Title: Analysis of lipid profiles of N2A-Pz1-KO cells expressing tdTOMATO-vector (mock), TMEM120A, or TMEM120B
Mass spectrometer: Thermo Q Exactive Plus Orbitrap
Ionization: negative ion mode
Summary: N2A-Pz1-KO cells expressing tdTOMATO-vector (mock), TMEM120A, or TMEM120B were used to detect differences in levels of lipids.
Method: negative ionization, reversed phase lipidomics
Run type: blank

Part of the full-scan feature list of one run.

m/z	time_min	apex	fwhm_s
234.976	6.16	1.1e5	7
206.007	6.18	1.2e5	6
206.007	6.27	1.0e5	5
206.007	6.36	1.1e5	6
234.976	6.37	9.6e4	50
253.145	6.38	3.5e5	14
211.134	6.38	9.2e4	10
444.973	6.48	1.7e5	20
461.182	6.49	2.4e5	15
206.007	6.56	1.0e5	8
250.976	6.60	1.2e5	33
445.187	6.62	1.0e6	12
206.007	6.67	9.5e4	5
211.134	6.68	1.3e5	19
494.970	6.73	2.6e5	37
239.060	6.93	2.1e5	24
218.007	6.95	1.5e5	9
206.007	6.98	1.1e5	20
544.966	7.02	1.1e5	17
227.054	7.05	9.2e4	22
211.134	7.08	2.0e6	12
225.150	7.15	1.2e5	10
223.134	7.17	1.1e5	4
241.145	7.17	9.8e4	3
239.129	7.19	4.0e5	27
348.276	7.20	1.5e5	30
223.134	7.23	1.2e5	12
206.007	7.24	1.0e5	6
227.054	7.30	8.7e4	7
206.007	7.31	1.0e5	13
218.031	7.32	1.2e5	7
227.054	7.37	1.0e5	7
218.006	7.43	1.1e5	31
293.176	7.49	2.7e5	44
227.054	7.51	1.1e5	6
255.197	7.56	1.1e5	57
241.145	7.62	1.6e5	40
206.007	7.65	1.1e5	58
299.081	7.66	9.4e4	10
421.155	7.67	8.9e4	11
445.200	7.68	5.8e5	12
213.150	7.70	9.3e4	18
218.032	7.72	1.6e5	3
211.134	7.73	1.1e5	19
467.244	7.74	2.8e5	22
401.302	7.74	9.1e4	20
242.082	7.76	5.1e5	32
225.150	7.77	4.3e5	37
249.150	7.79	9.9e4	26
265.148	7.81	1.4e7	16
347.151	7.81	6.0e5	16
266.148	7.81	1.3e5	7
350.125	7.82	2.3e5	15
362.291	7.82	1.4e5	17
511.157	7.82	1.0e5	15
409.167	7.82	8.8e4	12
694.958	7.83	1.0e5	10
429.154	7.84	1.8e5	15
220.027	7.84	1.0e5	15
267.144	7.85	6.7e5	15
239.126	7.86	9.7e4	22
298.156	7.88	3.0e5	15
227.054	7.89	1.5e5	18
299.149	7.90	9.5e4	13
379.156	7.91	1.1e5	14
297.153	7.92	1.8e6	16
313.078	7.94	2.2e5	13
431.874	7.94	2.0e5	22
201.026	7.95	2.3e5	7
486.898	7.97	8.8e5	23
432.868	7.97	8.5e5	23
320.902	7.98	2.3e5	23
426.877	7.98	1.2e6	23
428.874	7.99	2.4e6	23
488.895	7.99	1.7e6	23
316.908	7.99	3.8e5	23
255.160	7.99	2.2e5	29
493.866	7.99	2.0e5	22
229.181	7.99	1.4e5	12
487.901	7.99	1.3e5	19
430.871	8.00	2.0e6	23
494.886	8.00	1.5e5	22
282.928	8.00	1.3e5	19
318.905	8.01	4.7e5	23
309.174	8.01	1.5e5	4
491.869	8.02	2.0e5	20
218.031	8.03	2.3e5	24
489.872	8.03	1.1e5	21
434.865	8.04	2.1e5	23
242.082	8.04	1.4e5	9
241.181	8.04	1.1e5	72
309.174	8.04	1.7e5	7
492.889	8.05	6.0e5	23
433.871	8.05	9.8e4	21
427.880	8.06	1.5e5	19
429.877	8.08	2.8e5	21
312.172	8.09	2.1e5	3
229.181	8.09	1.5e5	3
239.165	8.10	1.0e5	27
280.931	8.11	1.1e5	20
464.850	8.11	1.1e5	16
239.067	8.12	2.6e5	26
219.029	8.13	1.8e5	2
466.847	8.14	9.6e4	19
279.164	8.15	3.2e5	13
201.026	8.15	1.9e5	16
229.181	8.15	1.7e5	7
309.174	8.15	1.3e5	5
353.200	8.15	1.1e5	13
234.158	8.17	2.9e5	21
217.035	8.17	1.3e5	39
257.176	8.21	4.5e5	19
233.155	8.22	1.6e6	22
215.165	8.22	9.7e4	44
311.169	8.24	4.8e6	15
475.175	8.24	9.9e4	15
227.054	8.24	1.4e5	14
229.181	8.24	1.4e5	13
393.172	8.25	3.1e5	16
218.031	8.25	2.5e5	19
277.181	8.29	1.5e6	17
359.184	8.30	9.7e4	13
217.035	8.30	1.1e5	21
388.155	8.35	1.5e5	12
201.026	8.36	1.8e5	6
360.276	8.42	1.9e5	18
271.228	8.43	3.9e5	41
201.026	8.43	1.7e5	8
271.192	8.46	1.0e5	19
293.179	8.47	4.9e5	4
227.054	8.47	1.7e5	32
226.058	8.49	8.7e4	20
293.179	8.51	5.3e5	8
269.212	8.54	4.2e5	51
229.181	8.56	2.0e5	19
325.184	8.56	3.5e6	16
407.187	8.56	2.4e5	15
201.026	8.58	1.5e5	23
327.180	8.59	1.7e5	16
326.188	8.61	6.7e5	16
285.207	8.81	1.6e5	16
221.155	8.85	3.0e5	11
250.145	8.89	1.9e6	13
227.054	8.89	1.4e5	7
277.145	8.90	2.7e5	12
421.203	8.90	1.2e5	16
339.200	8.93	1.8e6	16
233.155	8.95	9.7e4	3
233.155	9.00	9.1e4	7
201.026	9.07	1.5e5	42
220.027	9.07	1.2e5	6
417.211	9.10	1.1e5	20
299.223	9.14	4.6e5	13
206.007	9.15	1.1e5	12
249.150	9.18	2.7e5	11
227.054	9.18	1.3e5	12
299.259	9.19	1.6e5	29
239.060	9.20	2.0e5	11
220.027	9.22	1.0e5	3
205.160	9.28	1.7e5	11
220.028	9.28	8.8e4	3
264.161	9.41	9.6e5	19
213.186	9.43	6.5e5	15
220.027	9.43	1.1e5	4
473.283	9.45	1.0e5	11
206.007	9.46	1.0e5	18
214.190	9.48	1.0e5	14
281.174	9.51	1.3e5	10
200.174	9.53	1.3e5	8
227.054	9.55	1.5e5	13
297.244	9.56	2.5e5	51
269.212	9.57	3.6e5	12
206.007	9.64	9.6e4	5
201.026	9.67	1.0e5	6
206.007	9.77	1.1e5	21
201.026	9.83	1.1e5	9
239.060	9.90	2.0e5	11
225.186	9.90	1.4e5	12
271.228	9.90	1.2e5	14
313.079	9.91	9.5e4	11
220.027	9.96	1.2e5	8
225.186	9.98	1.5e5	6
373.011	10.03	1.8e5	269
469.029	10.09	2.7e5	286
227.054	10.15	1.8e5	34
217.035	10.16	2.0e5	57
220.027	10.17	1.6e5	11
291.008	10.18	1.8e5	265
695.314	10.19	2.0e6	10
299.202	10.19	5.2e5	11
262.038	10.19	3.6e5	147
263.035	10.19	2.5e5	123
261.042	10.20	2.2e5	124
698.288	10.20	1.4e5	10
201.026	10.21	9.4e4	4
300.205	10.22	1.3e5	11
323.220	10.22	9.8e4	12
239.202	10.23	7.5e5	12
226.058	10.23	9.6e4	11
241.217	10.24	1.5e6	12
